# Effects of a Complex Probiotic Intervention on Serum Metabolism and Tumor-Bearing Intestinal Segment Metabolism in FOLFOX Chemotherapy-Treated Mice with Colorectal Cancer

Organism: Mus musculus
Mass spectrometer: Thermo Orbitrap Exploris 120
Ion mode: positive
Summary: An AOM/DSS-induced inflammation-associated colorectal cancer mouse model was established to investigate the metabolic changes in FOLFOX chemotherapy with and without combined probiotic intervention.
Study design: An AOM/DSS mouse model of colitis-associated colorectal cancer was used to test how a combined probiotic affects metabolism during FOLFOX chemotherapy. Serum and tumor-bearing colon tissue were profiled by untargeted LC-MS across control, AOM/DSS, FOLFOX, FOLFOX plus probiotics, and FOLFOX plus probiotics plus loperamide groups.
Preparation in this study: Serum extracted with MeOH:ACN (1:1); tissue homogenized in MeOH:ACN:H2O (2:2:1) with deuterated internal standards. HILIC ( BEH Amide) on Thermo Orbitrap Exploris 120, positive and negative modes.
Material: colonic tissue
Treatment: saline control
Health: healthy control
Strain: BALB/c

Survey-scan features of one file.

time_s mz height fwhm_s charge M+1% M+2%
152 142.134 1.5e6 3 - - -
152 430.266 1.4e6 3 - - -
152 322.106 1.3e6 2 - - -
152 280.129 1.2e6 5 1 17 -
152 202.107 8.8e5 3 - - -
152 144.113 7.0e5 11 - - -
152 382.379 6.2e5 3 - - -
152 125.107 6.0e5 4 - - -
152 203.150 5.9e5 3 - - -
152 318.085 5.8e5 2 - - -
152 274.212 4.5e5 5 - - -
152 184.096 4.1e5 3 - - -
152 557.309 3.1e5 3 - - -
152 373.255 2.7e5 3 - - -
152 230.922 2.5e5 5 - - -
152 300.191 2.3e5 7 - - -
152 191.150 1.9e6 2 - - -
152 199.001 1.0e6 18 - - -
152 432.395 8.4e5 3 - - -
152 446.259 4.9e5 3 - - -
152 302.111 4.1e5 3 - - -
153 144.102 2.3e6 3 - - -
153 247.176 1.8e6 3 - - -
153 490.286 5.9e5 3 - - -
153 534.312 3.4e5 3 - - -
154 352.244 3.0e6 2 - - -
154 200.077 2.5e6 3 - - -
154 216.054 2.2e6 3 - - -
154 130.086 7.8e5 3 - - -
154 241.103 5.9e5 3 - - -
154 218.087 2.8e5 3 - - -
154 104.114 2.4e6 7 - - -
154 222.183 1.5e6 3 - - -
154 317.156 6.6e5 3 - - -
154 333.133 5.8e5 3 - - -
154 202.074 3.7e5 3 - - -
154 572.336 2.3e5 3 - - -
155 230.242 3.9e6 4 1 10 -
155 247.202 1.1e6 3 - - -
155 425.303 3.9e5 7 - - -
156 423.287 1.4e6 7 1 30 -
156 105.104 3.8e6 7 - - -
156 554.382 3.5e5 5 - - -
156 546.320 3.3e5 5 - - -
157 711.290 4.6e5 4 1 29 -
157 470.153 4.5e5 4 - - -
157 339.059 2.5e5 5 - - -
158 394.115 6.4e5 3 - - -
158 205.044 5.6e5 4 - - -
158 528.366 4.0e5 3 - - -
158 245.180 3.9e5 4 - - -
158 378.137 3.7e5 3 - - -
158 326.192 3.0e5 3 - - -
158 345.187 2.4e5 4 - - -
158 397.271 1.5e6 6 1 27 -
158 243.183 1.2e6 5 - - -
158 255.119 7.3e5 5 - - -
158 223.084 6.7e5 7 - - -
158 221.018 3.3e5 7 - - -
159 665.306 8.5e5 3 - - -
159 1058.682 8.5e5 3 - - -
159 328.152 4.8e5 3 - - -
160 236.074 5.0e5 5 - - -
160 303.145 4.6e5 6 - - -
160 237.090 2.3e5 5 - - -
160 130.097 1.4e6 3 - - -
160 179.005 1.3e6 3 - - -
160 168.025 4.7e5 9 - - -
160 147.117 2.9e5 14 - - -
160 399.272 2.4e5 6 - - -
160 277.101 2.4e5 5 - - -
161 184.003 7.1e5 9 - - -
161 158.067 4.1e5 7 - - -
161 206.078 2.7e5 10 - - -
161 265.077 2.6e5 5 - - -
162 239.103 4.0e6 3 1 12 -
162 199.101 2.3e5 9 - - -
162 104.103 3.1e6 2 - - -
162 72.081 2.5e6 4 1 6 -
162 148.114 1.2e6 11 1 11 -
162 158.012 9.0e5 11 - - -
162 322.055 7.5e5 6 1 16 -
162 194.022 6.3e5 4 - - -
162 105.113 5.9e5 13 - - -
162 257.005 3.6e5 4 - - -
162 213.054 3.3e5 4 - - -
162 291.070 2.9e5 5 - - -
162 298.097 2.7e5 11 - - -
162 285.982 2.6e5 4 - - -
162 444.014 2.3e5 3 - - -
163 104.053 2.9e6 3 - - -
163 232.049 2.8e6 4 1 13 15
163 240.120 2.0e6 3 - - -
163 230.139 1.9e6 3 - - -
163 141.113 1.6e6 6 - - -
163 321.079 1.5e6 3 1 20 -
163 337.056 1.4e6 3 - - -
163 254.031 1.3e6 5 1 17 17
163 470.130 1.1e6 3 1 25 28
163 384.068 8.0e5 3 - - -
163 248.026 7.9e5 5 - - -
163 343.061 7.2e5 3 - - -
163 229.032 6.3e5 4 - - -
163 321.238 6.1e5 2 - - -
163 359.037 5.8e5 3 - - -
163 270.058 5.2e5 3 - - -
163 176.139 4.4e5 7 - - -
163 98.975 4.4e5 8 - - -
163 102.055 4.3e5 5 - - -
163 306.214 4.2e5 3 - - -
163 182.032 4.1e5 7 - - -
163 1089.176 3.9e5 3 - - -
163 261.039 3.3e5 4 - - -
163 177.134 3.3e5 4 - - -
163 314.010 3.1e5 3 - - -
163 549.084 2.8e5 3 - - -
163 268.126 2.5e5 3 - - -
163 265.999 2.5e5 4 - - -
163 107.967 2.5e5 8 - - -
163 533.107 2.5e5 3 - - -
163 172.108 2.3e5 4 - - -
163 345.250 2.3e5 5 - - -
164 282.142 1.5e6 3 - - -
164 298.116 1.0e6 3 - - -
164 247.176 8.9e5 5 - - -
164 159.065 8.2e5 3 - - -
164 199.999 7.2e5 10 - - -
164 85.028 5.6e5 3 - - -
164 307.044 5.6e5 5 - - -
164 300.129 4.4e5 3 - - -
164 235.023 3.1e5 5 - - -
164 267.145 2.3e5 3 - - -
164 316.107 2.3e5 3 - - -
164 175.108 2.8e6 3 1 8 -
164 263.061 4.6e5 4 - - -
164 161.071 4.0e5 7 - - -
164 137.046 3.6e5 18 - - -
164 290.196 2.4e5 4 - - -
164 286.107 2.4e5 3 - - -
165 120.102 2.5e6 3 - - -
165 124.024 2.2e6 8 1 13 -
165 142.035 2.0e6 9 1 13 16
165 189.123 1.6e6 3 - - -
165 166.051 1.5e6 9 1 11 -
165 199.001 1.3e6 9 - - -
165 202.119 1.1e6 7 - - -
165 89.035 9.9e5 11 - - -
165 99.092 9.2e5 14 - - -
165 200.023 9.1e5 7 - - -
165 184.045 7.5e5 7 - - -
165 173.071 6.8e5 5 1 21 -
165 200.996 5.4e5 9 - - -
165 210.089 4.8e5 4 - - -
165 190.097 4.0e5 6 - - -
165 238.095 3.7e5 4 - - -
165 104.992 3.3e5 7 - - -
165 183.055 2.3e5 3 - - -
165 292.060 2.3e5 7 - - -
166 175.119 3.7e6 7 1 7 -
166 72.081 2.5e6 4 - - -
166 146.165 2.3e6 5 1 8 -
166 215.139 1.1e6 3 - - -
166 127.098 1.1e6 8 - - -
166 74.096 1.1e6 17 - - -
166 192.123 6.1e5 17 - - -
166 122.081 5.0e5 12 - - -
166 331.234 4.0e5 3 - - -
166 112.050 4.0e5 13 - - -
166 125.107 3.1e5 13 - - -
166 156.149 3.0e5 17 - - -
166 145.108 2.7e5 6 - - -
166 89.071 2.6e5 7 - - -
166 154.134 2.4e5 9 - - -
166 168.090 2.7e6 4 - - -
166 139.050 2.2e6 3 - - -
166 256.094 1.6e6 5 1 16 -
166 89.107 1.2e6 5 - - -
166 142.134 7.5e5 11 - - -
166 405.159 7.5e5 3 - - -
166 525.102 6.6e5 3 - - -
166 412.171 6.2e5 3 - - -
166 117.102 5.6e5 9 - - -
166 236.131 4.4e5 3 - - -
166 136.061 3.8e5 11 - - -
166 116.082 3.1e5 8 - - -
166 163.050 2.9e5 10 - - -
167 350.218 3.9e6 3 1 17 -
167 205.118 1.8e6 5 1 11 -
167 246.133 1.0e6 3 - - -
167 184.073 9.4e5 5 - - -
167 574.557 7.1e5 6 - - -
167 134.117 7.0e5 4 - - -
167 270.010 6.6e5 8 - - -
167 286.176 6.1e5 7 - - -
167 297.121 5.8e5 4 - - -
167 171.076 4.7e5 5 - - -
167 157.097 3.6e5 5 - - -
167 156.077 3.4e5 8 - - -
167 104.099 3.0e5 8 - - -
167 199.119 2.7e5 3 - - -
